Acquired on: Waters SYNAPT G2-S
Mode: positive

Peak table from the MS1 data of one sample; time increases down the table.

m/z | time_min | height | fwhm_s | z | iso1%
319.162 | 6.37 | 2.7e3 | 17 | - | -
225.163 | 6.37 | 2.6e3 | 79 | - | -
311.181 | 6.37 | 2.1e3 | 34 | - | -
323.181 | 6.46 | 5.5e3 | 63 | - | -
119.086 | 6.46 | 5.3e3 | 74 | - | -
135.080 | 6.46 | 5.2e3 | 21 | - | -
321.166 | 6.46 | 5.1e3 | 54 | - | -
355.135 | 6.46 | 3.0e3 | 33 | - | -
173.095 | 6.46 | 2.6e3 | 29 | - | -
275.199 | 6.46 | 2.4e3 | 59 | - | -
335.220 | 6.46 | 2.3e3 | 72 | - | -
189.127 | 6.46 | 2.1e3 | 104 | - | -
421.254 | 6.46 | 1.7e3 | 74 | - | -
133.065 | 6.46 | 1.4e3 | 59 | - | -
261.146 | 6.52 | 5.3e3 | 22 | - | -
451.155 | 6.52 | 5.2e3 | 34 | - | -
173.132 | 6.52 | 4.8e3 | 64 | - | -
529.258 | 6.52 | 4.3e3 | 21 | - | -
427.191 | 6.52 | 4.2e3 | 29 | - | -
411.232 | 6.52 | 3.9e3 | 42 | - | -
163.111 | 6.52 | 3.7e3 | 34 | - | -
479.186 | 6.52 | 3.7e3 | 22 | - | -
425.174 | 6.52 | 3.6e3 | 24 | - | -
478.169 | 6.52 | 3.5e3 | 55 | - | -
375.212 | 6.52 | 3.3e3 | 62 | - | -
335.182 | 6.52 | 2.8e3 | 71 | - | -
297.183 | 6.52 | 2.1e3 | 29 | - | -
223.168 | 6.60 | 5.3e3 | 42 | - | -
245.153 | 6.60 | 5.0e3 | 46 | - | -
512.187 | 6.60 | 3.5e3 | 29 | - | -
553.257 | 6.60 | 3.2e3 | 42 | - | -
229.158 | 6.60 | 2.5e3 | 42 | - | -
349.160 | 6.60 | 2.5e3 | 22 | - | -
381.187 | 6.60 | 2.4e3 | 46 | - | -
333.204 | 6.60 | 2.1e3 | 43 | - | -
334.201 | 6.60 | 2.1e3 | 42 | - | -
243.137 | 6.60 | 2.1e3 | 29 | - | -
433.217 | 6.60 | 1.7e3 | 59 | - | -
429.207 | 6.60 | 1.6e3 | 38 | - | -
263.162 | 6.66 | 4.5e3 | 37 | - | -
315.194 | 6.66 | 4.3e3 | 17 | - | -
433.182 | 6.66 | 3.9e3 | 21 | - | -
379.208 | 6.66 | 3.7e3 | 59 | - | -
531.216 | 6.66 | 3.4e3 | 29 | - | -
397.216 | 6.66 | 2.5e3 | 50 | - | -
165.127 | 6.66 | 2.0e3 | 24 | - | -
559.321 | 6.66 | 1.6e3 | 29 | - | -
481.201 | 6.74 | 5.3e3 | 29 | - | -
300.199 | 6.74 | 5.1e3 | 29 | - | -
467.186 | 6.74 | 4.9e3 | 79 | - | -
373.196 | 6.74 | 4.7e3 | 29 | - | -
193.121 | 6.74 | 4.6e3 | 24 | - | -
289.178 | 6.74 | 4.6e3 | 38 | - | -
483.217 | 6.74 | 4.5e3 | 62 | - | -
231.138 | 6.74 | 4.4e3 | 42 | - | -
293.186 | 6.74 | 4.4e3 | 84 | - | -
379.243 | 6.74 | 4.3e3 | 21 | - | -
511.248 | 6.74 | 4.1e3 | 46 | - | -
317.134 | 6.74 | 3.6e3 | 21 | - | -
307.188 | 6.74 | 3.5e3 | 46 | - | -
341.192 | 6.74 | 3.4e3 | 16 | - | -
177.127 | 6.74 | 3.3e3 | 64 | - | -
175.111 | 6.74 | 3.3e3 | 66 | - | -
175.148 | 6.74 | 3.1e3 | 50 | - | -
507.212 | 6.74 | 2.8e3 | 21 | - | -
539.278 | 6.74 | 2.6e3 | 33 | - | -
251.162 | 6.74 | 2.1e3 | 71 | - | -
291.157 | 6.74 | 1.9e3 | 79 | - | -
121.065 | 6.74 | 1.5e3 | 29 | - | -
427.228 | 6.74 | 1.4e3 | 62 | - | -
563.346 | 6.80 | 5.3e3 | 21 | - | -
130.050 | 6.80 | 5.3e3 | 24 | - | -
247.168 | 6.80 | 5.0e3 | 75 | - | -
183.117 | 6.80 | 4.9e3 | 34 | - | -
227.179 | 6.80 | 4.2e3 | 17 | - | -
363.176 | 6.80 | 4.1e3 | 17 | - | -
409.217 | 6.80 | 3.8e3 | 76 | - | -
351.176 | 6.80 | 3.7e3 | 43 | - | -
261.184 | 6.80 | 3.5e3 | 29 | - | -
375.176 | 6.80 | 3.1e3 | 29 | - | -
215.178 | 6.80 | 2.9e3 | 24 | - | -
279.091 | 6.80 | 1.3e3 | 33 | - | -
425.211 | 6.86 | 4.6e3 | 21 | - | -
549.302 | 6.86 | 4.4e3 | 50 | - | -
283.170 | 6.86 | 4.4e3 | 16 | - | -
319.188 | 6.86 | 3.9e3 | 29 | - | -
509.232 | 6.86 | 3.8e3 | 33 | - | -
195.137 | 6.86 | 3.2e3 | 84 | - | -
419.237 | 6.86 | 3.1e3 | 33 | - | -
609.322 | 6.86 | 2.7e3 | 38 | - | -
259.130 | 6.86 | 2.1e3 | 24 | - | -
417.222 | 6.86 | 2.1e3 | 53 | - | -
449.250 | 6.86 | 1.8e3 | 29 | - | -
257.226 | 6.86 | 1.6e3 | 24 | - | -
337.197 | 6.86 | 1.6e3 | 29 | - | -
309.203 | 6.86 | 1.6e3 | 29 | - | -
361.235 | 6.86 | 9.9e2 | 41 | - | -
365.192 | 6.95 | 5.1e3 | 38 | - | -
455.222 | 6.95 | 5.0e3 | 17 | - | -
261.109 | 6.95 | 3.7e3 | 29 | - | -
